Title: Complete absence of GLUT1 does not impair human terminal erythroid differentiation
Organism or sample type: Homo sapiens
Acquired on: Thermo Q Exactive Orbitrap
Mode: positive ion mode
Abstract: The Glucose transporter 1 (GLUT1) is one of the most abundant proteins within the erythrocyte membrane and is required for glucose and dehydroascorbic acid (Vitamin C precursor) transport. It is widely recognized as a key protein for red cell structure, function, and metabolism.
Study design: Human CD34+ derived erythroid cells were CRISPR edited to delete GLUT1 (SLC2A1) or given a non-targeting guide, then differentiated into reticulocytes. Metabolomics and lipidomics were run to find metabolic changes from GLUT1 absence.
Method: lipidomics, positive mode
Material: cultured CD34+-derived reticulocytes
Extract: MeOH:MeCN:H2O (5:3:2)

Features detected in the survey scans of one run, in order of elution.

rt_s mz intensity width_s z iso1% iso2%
13 239.1056 3.2e8 4 - - -
13 308.0906 1.3e7 4 - - -
13 130.0498 2.1e6 4 - - -
14 277.0616 1.6e8 3 1 8 9
14 241.1542 2.0e7 6 - - -
14 357.0020 8.5e6 5 - - -
14 414.9606 6.0e6 3 - - -
14 416.9576 4.9e6 3 - - -
14 146.1174 4.2e6 5 - - -
14 358.9991 3.6e6 5 - - -
14 191.0401 3.4e6 5 - - -
14 430.9347 3.1e6 5 - - -
14 432.9318 2.3e6 5 - - -
14 488.8933 2.0e6 3 - - -
14 302.1959 1.9e6 6 - - -
14 246.1810 1.6e6 6 - - -
14 269.0893 1.6e6 3 - - -
14 283.1749 1.3e6 6 - - -
14 202.1800 1.1e6 5 - - -
14 390.0101 1.1e6 3 - - -
14 291.0710 8.4e5 5 - - -
14 300.2014 6.1e5 7 - - -
14 575.0979 5.9e5 6 - - -
14 344.2277 5.7e5 10 - - -
14 222.8885 5.1e5 5 - - -
14 381.0787 5.0e5 6 - - -
14 173.0296 4.7e5 6 - - -
14 127.9206 4.7e5 7 - - -
14 351.0686 4.5e5 7 - - -
14 476.9609 4.5e5 7 - - -
14 177.0244 3.5e5 6 - - -
16 299.0435 5.5e7 6 1 8 9
16 305.1567 1.4e7 5 1 13 -
16 244.9538 8.1e6 6 - - -
16 261.1304 7.4e6 5 - - -
16 349.1829 3.9e6 5 - - -
16 236.8833 3.9e6 4 - - -
16 252.8571 3.5e6 4 - - -
16 238.8805 2.9e6 4 - - -
16 372.9761 2.8e6 5 - - -
16 254.8544 2.7e6 4 - - -
16 164.9299 2.5e6 12 - - -
16 246.9508 2.4e6 5 - - -
16 217.1045 2.3e6 5 - - -
16 220.9094 2.2e6 5 - - -
16 207.0141 1.6e6 7 - - -
16 374.9731 1.3e6 5 - - -
16 476.8189 1.3e6 5 - - -
16 460.8448 1.1e6 4 - - -
16 219.0264 1.0e6 5 - - -
16 423.0309 9.6e5 6 - - -
16 496.9641 8.0e5 5 - - -
16 318.8863 7.3e5 5 - - -
16 189.1596 7.3e5 10 - - -
16 238.8625 6.6e5 7 - - -
16 134.0188 5.7e5 6 - - -
16 296.8207 5.2e5 6 - - -
16 312.7951 4.5e5 6 - - -
16 388.9499 4.4e5 5 - - -
16 239.1482 3.8e5 7 - - -
17 321.1307 1.4e7 5 1 13 7
17 315.0174 1.2e7 7 1 9 17
17 260.9278 1.1e7 6 - - -
17 276.9017 9.6e6 6 1 4 48
17 277.1044 6.2e6 5 1 10 27
17 365.1569 5.6e6 5 1 16 5
17 262.9249 4.4e6 6 - - -
17 365.0727 4.0e6 6 - - -
17 447.0756 2.8e6 6 - - -
17 424.9335 2.7e6 6 - - -
17 263.1363 2.4e6 5 - - -
17 270.8283 2.0e6 5 - - -
17 498.8663 1.5e6 5 - - -
17 439.0052 1.4e6 6 - - -
17 408.9598 1.3e6 6 - - -
17 400.8893 1.3e6 5 - - -
17 529.0788 1.2e6 5 - - -
17 454.9790 1.0e6 6 - - -
17 335.1461 9.8e5 4 - - -
17 514.8403 9.7e5 5 - - -
17 418.8602 9.5e5 4 - - -
17 342.9307 9.5e5 5 - - -
17 402.8863 9.3e5 5 - - -
17 233.0785 9.2e5 5 - - -
17 409.1831 9.0e5 5 - - -
17 580.8691 8.6e5 5 - - -
17 516.8372 8.6e5 5 - - -
17 379.1726 8.5e5 4 - - -
17 484.8894 8.5e5 5 - - -
17 267.1104 8.4e5 4 - - -
17 490.9627 8.0e5 5 - - -
17 521.0083 7.8e5 6 - - -
17 268.1628 7.8e5 4 - - -
17 156.0420 7.6e5 4 - - -
17 298.0249 7.3e5 4 - - -
17 434.8343 6.6e5 5 - - -
17 441.0021 6.3e5 5 - - -
17 582.8669 5.8e5 5 - - -
17 453.2095 5.6e5 4 - - -
17 662.8720 5.2e5 5 - - -
17 280.8969 5.1e5 5 - - -
17 149.9927 5.0e5 6 - - -
17 456.9761 5.0e5 5 - - -
17 135.9770 4.5e5 5 - - -
17 284.1367 4.3e5 9 - - -
17 541.2615 4.2e5 5 - - -
17 505.0343 3.7e5 5 - - -
17 410.9569 3.5e5 5 - - -
17 344.9276 3.2e5 5 - - -
17 264.9227 2.9e5 5 - - -
18 284.9720 4.0e7 6 1 7 7
18 268.9981 2.9e7 6 1 7 1
18 300.9460 2.2e7 6 1 7 15
18 202.9691 1.4e7 6 1 4 7
18 186.9952 1.2e7 6 1 5 -
18 448.9780 1.1e7 6 1 12 6
18 464.9521 9.9e6 6 1 11 13
18 366.9751 8.2e6 6 1 9 -
18 316.9200 8.0e6 6 - - -
18 382.9489 7.4e6 6 1 9 15
18 292.8755 7.2e6 5 - - -
18 546.9551 6.8e6 5 1 12 15
18 530.9813 6.6e6 5 1 12 8
18 433.0042 5.9e6 5 1 11 -
18 480.9260 4.8e6 5 1 12 23
18 562.9290 4.2e6 4 - - -
18 381.0465 3.8e6 6 - - -
18 180.9038 3.6e6 8 - - -
18 294.8731 3.6e6 5 - - -
18 351.0012 3.3e6 6 - - -
18 515.0074 3.3e6 5 1 11 -
18 398.9229 3.0e6 5 - - -
18 440.9077 3.0e6 5 - - -
18 522.9108 3.0e6 5 - - -
18 628.9578 2.9e6 5 - - -
18 463.0496 2.9e6 5 - - -
18 612.9840 2.8e6 4 - - -
18 397.0205 2.7e6 5 1 9 -
18 644.9317 2.5e6 4 - - -
18 479.0236 2.4e6 5 - - -
18 538.8846 2.4e6 5 - - -
18 506.9370 2.2e6 5 - - -
18 456.8815 2.0e6 5 - - -
18 604.9135 1.8e6 5 - - -
18 318.9180 1.7e6 5 - - -
18 578.9029 1.6e6 4 - - -
18 620.8873 1.6e6 4 - - -
18 545.0528 1.5e6 5 - - -
18 496.8999 1.5e6 4 - - -
18 710.9605 1.5e6 4 - - -
18 524.9079 1.4e6 5 - - -
18 726.9346 1.4e6 4 - - -
18 442.9047 1.3e6 5 - - -
18 588.9399 1.3e6 5 - - -
18 540.8819 1.3e6 4 - - -
18 597.0103 1.3e6 4 - - -
18 561.0265 1.3e6 4 - - -
18 694.9867 1.2e6 4 - - -
18 686.9163 1.2e6 4 - - -
18 554.8586 1.1e6 4 - - -
18 702.8900 1.1e6 4 - - -
18 564.9272 1.0e6 4 - - -
18 426.9307 1.0e6 5 - - -
18 660.9057 1.0e6 4 - - -
18 636.8615 9.9e5 4 - - -
18 458.8786 9.6e5 4 - - -
18 358.9046 9.3e5 5 - - -
18 643.0294 9.1e5 4 - - -
18 508.9339 8.5e5 5 - - -
18 299.9829 8.3e5 5 - - -
18 332.8938 8.2e5 5 - - -
18 494.9973 8.2e5 4 - - -
18 412.9943 8.1e5 4 - - -
18 472.8554 7.8e5 4 - - -
18 792.9608 7.7e5 7 - - -
18 596.8430 7.7e5 5 - - -
18 622.8856 7.6e5 4 - - -
18 536.9824 7.5e5 5 - - -
18 808.9355 7.3e5 6 - - -
18 784.8932 6.9e5 4 - - -
18 718.8640 6.8e5 4 - - -
18 768.9187 6.7e5 4 - - -
18 598.8408 6.7e5 5 - - -
18 400.9207 6.6e5 5 - - -
18 284.0090 6.3e5 5 - - -
18 618.9851 6.1e5 5 - - -
18 414.8968 6.0e5 5 - - -
18 670.9424 5.9e5 4 - - -
18 725.0322 5.8e5 4 - - -
18 776.9894 5.7e5 4 - - -
18 198.8759 5.7e5 7 - - -
18 236.9151 5.7e5 5 - - -
18 296.8710 5.7e5 5 - - -
18 474.8525 5.3e5 4 - - -
18 603.0107 5.2e5 5 - - -
18 577.0004 4.9e5 5 - - -
18 315.9571 4.6e5 4 - - -
18 222.9879 4.5e5 7 - - -
18 342.8471 4.2e5 5 - - -
18 165.9666 3.4e5 5 - - -
18 374.7951 3.1e5 5 - - -
18 182.9020 2.9e5 6 - - -
18 349.1622 2.6e5 6 - - -
19 136.9401 1.5e7 6 - - -
19 218.9431 1.1e7 6 1 4 14
19 196.8777 3.6e6 8 - - -
19 138.9381 2.5e6 6 - - -
19 234.9170 2.2e6 5 - - -
19 212.8516 1.3e6 7 - - -
19 160.9012 1.0e6 5 - - -
19 144.9273 7.8e5 5 - - -
19 142.9480 7.8e5 15 - - -
19 308.9333 5.4e5 4 - - -
19 262.9067 5.3e5 6 - - -
19 419.0025 4.9e5 10 - - -
19 242.9616 4.9e5 4 - - -
19 324.9071 4.7e5 4 - - -
19 358.8211 4.4e5 5 - - -
19 176.8752 4.1e5 5 - - -
19 360.8838 3.7e5 5 - - -
19 278.8810 3.3e5 5 - - -
19 146.0187 3.1e5 5 - - -
19 246.9329 2.8e5 6 - - -
19 214.8498 2.8e5 6 - - -
19 191.0765 2.6e5 6 - - -
20 158.9219 4.0e5 10 - - -
20 174.8958 3.1e5 9 - - -
22 310.9302 2.6e5 9 - - -
22 348.8859 2.3e5 7 - - -
22 379.1304 2.1e5 11 - - -
23 311.1849 2.3e6 4 1 19 -
23 349.1408 1.1e6 5 - - -
23 333.1668 1.1e6 5 - - -
23 485.3581 7.6e5 5 1 23 -
23 523.3141 6.7e5 5 1 34 -
23 411.2962 6.1e5 9 1 25 -
23 371.1227 5.5e5 5 - - -
23 288.9482 4.2e5 15 - - -
23 184.0733 4.2e5 13 - - -
23 355.1491 4.1e5 5 - - -
23 237.1121 3.3e5 4 - - -
23 360.0324 2.1e5 9 - - -
24 615.1791 3.7e6 4 1 39 8
24 298.1777 1.6e6 4 - - -
24 282.2038 1.0e6 4 - - -
24 228.1957 6.6e5 5 - - -
24 508.0029 3.9e5 28 1 11 -
24 295.1903 3.5e5 4 - - -
24 322.0768 2.9e5 19 - - -
24 147.1127 2.9e5 22 - - -
25 355.1278 2.1e6 5 1 17 6
25 339.1541 1.9e6 5 1 19 -
25 371.1018 7.0e5 5 - - -
25 266.9664 6.2e5 34 - - -
25 437.1309 4.6e5 4 - - -
25 421.1568 3.2e5 4 - - -
27 289.1408 2.2e5 5 - - -
28 188.2008 4.5e5 4 - - -
29 467.2040 1.2e6 5 1 24 5
29 451.2299 2.7e5 4 - - -
31 425.1358 5.6e5 5 - - -
31 445.2331 3.5e5 4 - - -
31 372.2432 3.3e5 12 1 30 -
32 225.1484 1.3e6 4 1 14 -
33 434.7799 3.0e5 8 2 56 -
35 266.1386 2.7e5 4 - - -
37 599.3897 5.8e5 5 - - -
37 366.2636 2.3e5 4 - - -
38 339.1330 7.7e6 5 1 20 7
38 323.1590 7.2e6 5 1 19 2
38 296.2218 4.4e6 5 1 18 -
38 355.1068 2.5e6 5 1 19 14
38 317.1511 1.8e6 5 1 18 -
38 421.1358 1.6e6 5 1 20 6
38 405.1620 1.2e6 5 1 22 -
38 301.1770 8.2e5 5 - - -
38 437.1100 5.9e5 5 1 20 -
38 503.1390 5.0e5 5 1 25 -
38 167.0701 3.7e5 5 - - -
38 487.1651 3.4e5 5 1 26 -
38 397.0916 2.4e5 5 - - -
38 519.1132 2.3e5 5 - - -
42 599.3898 7.4e5 5 1 35 -
42 473.2645 2.5e5 5 1 27 -
45 435.2139 5.1e6 5 1 24 6
45 419.2399 2.0e6 5 1 25 -
45 259.1691 4.3e5 8 1 18 -
45 195.1015 2.3e5 5 - - -
45 379.2475 2.3e5 5 1 25 -
46 267.1223 9.2e6 5 1 15 2
46 341.1955 4.4e6 5 1 19 3
46 285.1329 3.3e6 5 1 16 -
46 414.2845 3.2e6 5 1 24 4
46 397.2580 2.7e6 5 1 26 3
46 323.1849 2.1e6 5 1 20 -
46 455.3111 3.6e5 5 1 24 -
46 165.0509 3.6e5 76 - - -
48 343.2954 2.3e5 4 - - -
49 384.7718 4.3e5 17 2 49 -
49 768.5362 3.6e5 14 1 52 12
54 301.2849 3.7e5 4 - - -
54 467.3957 2.3e5 7 1 30 -
55 560.3793 5.6e5 4 - - -
55 274.2739 4.8e5 5 1 17 -
55 158.1651 2.6e5 64 - - -
57 200.2373 1.4e6 7 1 14 -
57 516.3533 3.4e5 4 - - -
61 225.1082 2.3e5 83 - - -
63 253.2637 4.5e5 6 - - -
65 214.2528 6.1e6 6 1 15 1
66 223.0635 4.5e5 5 - - -
67 304.2994 3.1e7 6 1 23 2
67 230.2477 7.9e5 5 1 15 -
67 293.1746 4.0e5 6 1 17 -
67 277.1754 2.9e5 134 - - -
68 184.0818 6.1e5 107 1 4 16
68 199.9990 5.5e5 120 1 6 -
68 181.0284 3.6e5 86 1 8 -
71 288.2896 2.6e5 5 - - -
74 378.2401 1.0e6 10 1 20 -
75 495.4267 1.1e6 4 - - -
75 572.4366 2.1e5 5 - - -
76 528.4105 2.3e5 5 - - -
78 256.2996 2.2e6 5 1 18 -
78 149.0233 7.4e5 25 - - -
78 371.3266 6.5e5 5 - - -
78 301.1409 3.9e5 5 1 18 -
78 484.3842 2.6e5 5 - - -
78 317.1149 2.2e5 5 - - -
79 440.3580 2.8e5 4 - - -
79 297.1696 2.4e5 4 - - -
80 396.3319 2.2e5 5 - - -
81 399.2504 5.4e5 4 - - -
81 457.3036 2.3e5 4 - - -
81 335.2790 2.2e5 5 - - -
83 882.5676 1.0e6 4 1 51 16
83 441.7877 8.8e5 4 2 45 -
84 298.3467 7.4e5 7 1 22 -
85 228.2685 3.3e6 5 1 16 -
87 227.2228 1.9e6 56 1 13 -
87 541.3521 3.8e5 5 - - -
87 244.1392 2.8e5 130 1 13 -
88 380.2556 8.1e6 9 1 20 3
88 264.2683 1.9e6 8 1 18 -
88 362.2450 5.7e5 8 1 20 -
88 542.4258 5.1e5 4 - - -
88 402.2376 4.7e5 8 1 17 -
88 299.2579 3.5e5 10 1 17 -
88 341.3049 2.1e5 10 1 20 -
89 498.3996 6.0e5 4 - - -
89 544.3393 4.6e5 8 - - -
89 479.2790 2.1e5 4 - - -
91 332.3307 8.3e6 5 1 25 3
91 454.3732 7.4e5 5 - - -
91 223.0634 2.1e5 5 - - -
92 242.2839 8.6e6 7 1 18 1
92 410.3471 6.7e5 5 - - -
92 297.0822 3.7e5 5 - - -
92 200.0593 3.5e5 133 - - -
92 541.3501 3.0e5 5 - - -
92 339.2890 2.4e5 7 1 23 -
93 502.2924 3.4e6 7 1 28 5
93 520.3394 2.1e6 5 1 31 5
93 349.2946 4.6e5 7 - - -
93 361.2733 2.9e5 4 - - -
93 526.3607 2.8e5 10 2 60 -
95 258.2789 2.1e6 7 1 17 -
96 382.2713 1.7e6 10 1 21 3
96 316.3209 2.2e5 4 - - -
97 400.3419 2.9e6 5 - - -
97 281.2949 1.4e6 5 1 19 -
97 528.3078 8.6e5 9 1 32 -
97 282.2789 4.0e5 9 1 20 -
98 618.3995 2.8e6 4 1 40 -
100 284.3309 1.0e6 5 1 20 -
100 666.4332 3.1e5 5 - - -
100 650.4020 3.0e5 4 - - -
101 466.2925 7.4e5 4 - - -
101 256.2632 5.6e5 7 1 17 -
101 546.3549 4.2e5 5 1 36 -
102 496.3392 2.9e7 5 1 27 5
102 326.3777 4.4e6 5 1 24 3
102 594.3759 1.3e6 4 - - -
102 426.3571 1.1e6 5 - - -
102 518.3211 1.0e6 5 - - -
102 299.3054 8.2e5 5 - - -
102 327.3366 4.0e5 4 - - -
102 580.3605 3.0e5 5 - - -
102 680.3759 2.7e5 5 - - -
104 813.5203 4.7e5 5 - - -
104 414.3573 2.2e5 4 - - -
104 678.4329 2.1e5 6 1 42 -
105 583.3235 3.5e6 5 - - -
105 454.2923 3.2e6 5 1 23 -
105 526.3137 3.0e6 5 1 27 -
105 624.3498 3.0e6 4 1 33 -
105 601.3340 2.0e6 5 1 29 -
105 552.3291 1.2e6 4 1 27 -
105 341.3046 1.1e6 5 1 22 -
105 610.3343 9.5e5 5 - - -
